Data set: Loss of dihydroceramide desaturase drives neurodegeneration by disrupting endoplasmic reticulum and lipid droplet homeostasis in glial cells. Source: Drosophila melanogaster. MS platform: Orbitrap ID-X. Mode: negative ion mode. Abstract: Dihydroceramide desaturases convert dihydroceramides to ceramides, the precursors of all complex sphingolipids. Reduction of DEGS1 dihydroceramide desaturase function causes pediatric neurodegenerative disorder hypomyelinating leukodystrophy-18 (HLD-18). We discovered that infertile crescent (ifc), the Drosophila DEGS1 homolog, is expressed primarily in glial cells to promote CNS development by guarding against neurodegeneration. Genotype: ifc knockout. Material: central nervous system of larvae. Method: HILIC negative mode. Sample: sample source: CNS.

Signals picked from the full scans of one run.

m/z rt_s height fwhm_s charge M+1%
96.970 156 5.6e4 11 - -
114.936 156 3.5e4 58 - -
93.009 158 1.1e5 9 - -
112.985 158 5.4e4 9 - -
68.014 160 3.6e4 17 - -
91.022 162 1.1e5 18 - -
136.891 162 4.0e4 20 1 13
97.041 162 3.4e4 31 1 5
96.969 165 2.8e4 7 - -
208.935 167 3.5e4 22 - -
97.041 167 3.2e4 13 - -
96.970 169 1.5e5 5 - -
134.894 169 1.4e5 18 - -
279.039 169 7.0e4 9 1 7
246.057 169 4.3e4 69 - -
136.892 169 4.1e4 30 - -
330.919 169 3.2e4 24 1 21
196.065 169 2.9e4 71 - -
126.905 171 6.3e4 17 - -
112.985 171 6.1e4 24 - -
92.928 171 2.7e4 28 - -
96.970 176 1.7e5 11 1 1
135.945 176 5.2e4 28 - -
96.969 176 3.7e4 17 1 4
96.970 184 1.8e5 15 - -
98.967 184 7.7e4 19 - -
93.009 192 1.1e5 24 - -
128.035 192 4.5e4 23 1 5
83.025 193 4.9e4 15 - -
126.905 193 4.7e4 15 - -
91.022 201 6.7e4 32 - -
93.009 203 1.2e5 9 1 3
135.945 203 5.4e4 30 1 3
93.008 203 2.6e4 13 - -
134.894 205 6.6e4 26 - -
126.905 205 5.0e4 17 - -
92.928 205 2.9e4 11 - -
164.071 206 1.6e5 15 1 9
128.035 206 5.3e4 19 1 6
97.041 206 3.3e4 32 - -
164.070 206 2.5e4 20 - -
98.967 210 9.2e4 24 - -
112.985 212 7.3e4 26 - -
96.970 218 2.2e5 30 - -
98.967 218 9.2e4 9 - -
112.985 220 7.1e4 22 - -
94.980 221 2.9e5 9 - -
128.035 221 6.2e4 45 - -
134.894 221 5.5e4 7 - -
226.996 223 1.7e5 26 1 4
97.041 223 3.9e4 24 1 4
88.004 223 3.3e4 7 - -
93.009 225 1.2e5 7 - -
88.040 225 3.7e4 24 - -
99.020 225 3.5e4 13 - -
83.025 227 4.9e4 35 - -
126.905 229 6.7e4 24 - -
91.030 229 4.5e4 13 - -
254.015 229 3.1e4 15 - -
129.019 229 2.9e4 28 - -
130.087 231 2.4e5 9 1 5
166.054 231 1.2e5 13 - -
135.945 231 4.4e4 17 - -
130.086 231 4.3e4 9 - -
267.074 231 3.5e4 11 1 10
99.020 234 3.7e4 11 1 4
135.030 234 3.5e4 9 - -
94.981 236 3.7e5 24 - -
91.030 236 4.6e4 37 - -
68.014 236 2.5e4 15 - -
112.985 242 5.1e4 15 - -
88.040 245 3.7e4 15 - -
99.020 247 3.6e4 9 - -
94.981 251 3.7e5 32 - -
83.025 255 4.2e4 34 - -
195.050 255 4.0e4 6 1 8
112.985 259 4.7e4 15 - -
88.040 259 3.6e4 28 - -
97.041 259 3.1e4 88 - -
114.936 259 2.6e4 37 - -
91.022 260 1.2e5 48 - -
166.054 262 1.4e5 50 1 5
93.009 262 1.2e5 22 - -
126.905 262 6.6e4 9 - -
203.083 266 1.2e5 9 1 9
126.905 268 6.3e4 19 - -
245.043 268 3.5e4 7 - -
114.936 268 2.6e4 32 - -
175.024 273 1.5e5 7 - -
116.928 273 5.3e4 11 - -
94.981 275 3.2e5 11 - -
116.072 279 1.2e5 7 1 4
114.055 283 9.7e4 7 1 12
99.020 283 3.8e4 47 - -
126.905 287 6.3e4 19 - -
89.024 287 2.8e4 104 - -
93.009 288 1.2e5 34 1 3
88.040 288 3.5e4 17 1 3
242.052 288 3.2e4 11 - -
112.985 290 3.9e4 28 - -
116.928 296 4.5e4 43 - -
195.051 296 2.4e4 11 - -
110.985 298 2.7e4 13 - -
166.054 302 1.2e5 58 - -
91.022 302 1.1e5 21 - -
194.906 302 2.9e4 36 - -
126.905 303 6.2e4 15 - -
180.066 307 1.4e5 9 1 2
93.009 309 1.1e5 15 - -
181.071 313 8.6e4 8 1 12
181.072 317 1.9e5 8 1 5
126.905 317 6.3e4 15 - -
99.020 319 3.9e4 32 - -
88.040 319 3.7e4 17 - -
94.981 321 3.0e5 13 - -
91.030 322 3.3e4 13 - -
124.006 324 9.5e4 8 1 10
128.035 326 3.3e4 6 - -
91.022 334 1.1e5 8 - -
118.051 336 9.8e4 9 1 3
91.030 336 3.0e4 8 - -
94.981 338 4.5e5 11 - -
97.041 338 3.3e4 30 - -
74.025 338 2.5e4 21 - -
126.905 340 6.0e4 32 - -
99.020 340 3.8e4 23 - -
346.056 341 3.0e5 9 1 7
154.947 343 2.7e4 15 - -
172.958 343 2.5e4 15 - -
91.021 345 2.7e4 33 - -
112.985 349 3.3e4 11 - -
93.009 349 2.7e4 41 - -
188.056 351 1.3e5 11 1 7
168.028 351 2.5e4 11 - -
94.981 353 2.8e5 9 - -
306.071 353 5.4e4 7 1 12
117.019 353 2.6e4 6 - -
146.046 354 8.7e5 7 1 6
306.077 354 7.0e5 11 1 8
91.022 354 1.4e5 26 - -
93.009 354 1.3e5 41 1 4
128.035 354 1.0e5 15 1 4
102.056 354 4.5e4 11 - -
97.041 354 3.4e4 15 - -
98.025 354 2.6e4 120 - -
74.025 354 2.6e4 28 - -
88.040 356 2.9e5 9 1 2
146.044 356 1.1e5 7 1 5
154.060 356 8.3e4 7 1 15
88.040 356 6.8e4 32 1 10
117.019 358 7.9e4 11 1 4
155.065 360 7.6e4 7 1 5
93.046 360 6.4e4 7 - -
175.043 360 2.5e4 9 - -
174.040 362 7.5e5 7 1 11
130.051 362 3.0e4 11 1 8
132.030 365 8.3e4 7 1 8
130.051 365 4.3e4 9 1 6
174.038 367 1.7e5 13 1 8
145.061 371 6.9e4 11 - -
113.036 371 2.6e4 143 - -
131.046 373 1.4e5 7 - -
93.009 373 1.1e5 7 - -
131.045 373 2.6e4 7 - -
474.147 374 5.8e4 7 - -
662.103 374 5.2e4 11 1 24
127.051 374 2.5e4 11 - -
487.179 376 9.5e4 9 1 16
473.163 376 4.6e4 7 1 20
171.003 376 2.6e4 7 - -
516.158 376 2.6e4 9 1 16
341.109 378 6.3e6 9 1 13
94.981 378 4.0e5 30 - -
91.022 378 1.5e5 23 1 7
126.905 378 6.8e4 20 - -
128.035 378 5.6e4 20 1 6
496.179 378 5.0e4 10 1 19
91.030 378 4.1e4 14 - -
97.041 378 2.9e4 20 1 8
130.087 378 2.8e4 29 1 9
377.086 378 2.7e4 9 - -
178.051 378 2.7e4 51 1 11
173.494 378 2.5e4 9 - -
123.902 378 2.4e4 21 - -
683.225 380 4.6e5 9 1 28
171.006 380 3.5e5 9 - -
404.105 380 3.3e5 9 1 12
384.115 380 2.1e5 9 1 14
513.123 380 1.5e5 9 1 16
147.029 380 6.9e4 7 - -
855.239 380 5.4e4 7 1 24
171.004 380 5.1e4 9 - -
363.091 380 4.8e4 9 1 17
112.985 380 4.5e4 29 - -
387.114 380 4.4e4 9 1 12
270.813 380 3.4e4 12 - -
83.025 380 3.3e4 29 - -
256.236 380 3.1e4 18 - -
98.025 380 2.5e4 42 - -
99.020 381 4.4e4 53 1 7
